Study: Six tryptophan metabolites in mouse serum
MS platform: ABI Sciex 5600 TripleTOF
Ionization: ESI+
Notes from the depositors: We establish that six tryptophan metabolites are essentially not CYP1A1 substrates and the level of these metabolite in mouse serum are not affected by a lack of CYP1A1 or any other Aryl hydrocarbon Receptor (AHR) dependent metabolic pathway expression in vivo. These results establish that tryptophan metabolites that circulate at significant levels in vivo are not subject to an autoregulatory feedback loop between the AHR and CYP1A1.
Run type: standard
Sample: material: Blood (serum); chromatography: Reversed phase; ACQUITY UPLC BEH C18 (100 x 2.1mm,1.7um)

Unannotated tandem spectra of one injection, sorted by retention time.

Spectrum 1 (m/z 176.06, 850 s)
mz,intensity
85.9404,73
160.1115,100

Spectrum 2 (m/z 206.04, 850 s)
mz,intensity
123.0785,20
124.0835,100

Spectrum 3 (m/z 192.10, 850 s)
mz,intensity
119.0513,100

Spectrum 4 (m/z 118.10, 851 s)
mz,intensity
58.0647,100
59.0724,39
59.9305,17
61.9265,12
71.9314,6
72.9411,9
76.9336,13
89.9434,6

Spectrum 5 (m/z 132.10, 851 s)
mz,intensity
61.9266,12
62.9283,100
71.9285,9
90.9022,14
102.9542,6
103.9555,25

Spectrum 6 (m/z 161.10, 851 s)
mz,intensity
77.0392,67
91.0532,39
105.0693,32
115.0532,40
117.0708,36
121.0621,31
131.0482,100
133.0678,50
145.0630,60
146.0701,78

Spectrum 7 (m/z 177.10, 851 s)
mz,intensity
91.0550,16
93.0369,38
94.8999,65
117.0705,30
121.0255,12
135.9189,13
135.9267,59
135.9348,13
149.0211,100
159.1159,21

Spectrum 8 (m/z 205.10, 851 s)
mz,intensity
115.0541,13
123.0811,100
149.0983,8

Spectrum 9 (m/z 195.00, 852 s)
mz,intensity
77.0402,47
93.0288,23
95.0492,88
121.0299,73
139.0318,17
149.0620,50
153.0933,9
163.0755,13
167.0685,100
177.0869,10

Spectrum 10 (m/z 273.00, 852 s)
mz,intensity
200.1236,70
228.2013,100

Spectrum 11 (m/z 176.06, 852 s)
mz,intensity
131.0712,100

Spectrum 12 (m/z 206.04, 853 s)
mz,intensity
123.0803,100

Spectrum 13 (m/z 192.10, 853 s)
mz,intensity
192.0264,60
192.0900,100

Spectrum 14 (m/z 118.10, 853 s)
mz,intensity
58.0657,100
59.0737,16
59.9299,19
61.9273,10
71.9303,6
72.9416,10
76.9320,16
89.9408,7

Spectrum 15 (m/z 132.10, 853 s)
mz,intensity
62.9290,100
90.9020,5
102.9508,5
103.9560,38

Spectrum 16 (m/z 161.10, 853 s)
mz,intensity
118.0457,10
128.0602,27
133.0655,83
145.0808,11
161.0961,100

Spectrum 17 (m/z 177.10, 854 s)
mz,intensity
77.0377,27
91.0562,18
94.8957,28
94.9069,10
135.0801,30
135.9218,100
149.0234,48

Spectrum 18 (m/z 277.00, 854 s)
mz,intensity
57.0724,7
81.0679,4
91.0572,9
159.1099,6
159.1197,17
179.1073,74
235.1681,100

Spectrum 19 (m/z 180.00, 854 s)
mz,intensity
92.0499,92
108.0760,100

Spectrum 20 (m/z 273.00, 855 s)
mz,intensity
155.0929,11
164.8768,100
228.1910,26

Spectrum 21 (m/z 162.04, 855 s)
mz,intensity
57.9345,15
70.0654,14
73.0300,100
98.9621,11
99.9725,19
116.0713,49
131.0709,22
133.0588,18
146.1015,32

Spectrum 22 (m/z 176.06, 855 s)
mz,intensity
93.9014,100
146.0972,30
158.1042,21
160.1198,21

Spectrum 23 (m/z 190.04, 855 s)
mz,intensity
103.9634,54
145.0880,63
160.1260,100

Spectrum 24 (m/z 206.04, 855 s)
mz,intensity
73.0249,51
124.0822,100

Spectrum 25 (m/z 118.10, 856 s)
mz,intensity
57.9357,11
58.0659,100
59.0728,39
59.9320,16
61.9274,23
71.9286,12
72.9319,4
72.9397,25
76.9347,26
89.9310,5

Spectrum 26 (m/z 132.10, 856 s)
mz,intensity
61.9308,14
62.9301,100
67.9365,5
90.9020,17
103.9543,14

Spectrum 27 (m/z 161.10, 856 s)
mz,intensity
57.9414,8
77.0375,29
121.0673,12
128.0599,12
133.0640,100
144.0663,26
146.0793,65

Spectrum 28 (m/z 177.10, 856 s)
mz,intensity
57.9339,6
91.0519,88
94.8989,47
94.9259,15
115.0547,40
119.0443,8
121.0353,66
131.0797,34
135.9243,100
149.0236,82

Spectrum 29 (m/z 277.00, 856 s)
mz,intensity
173.1372,21
179.9607,66
207.9728,47
235.1611,100

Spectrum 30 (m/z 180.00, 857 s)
mz,intensity
108.0882,100
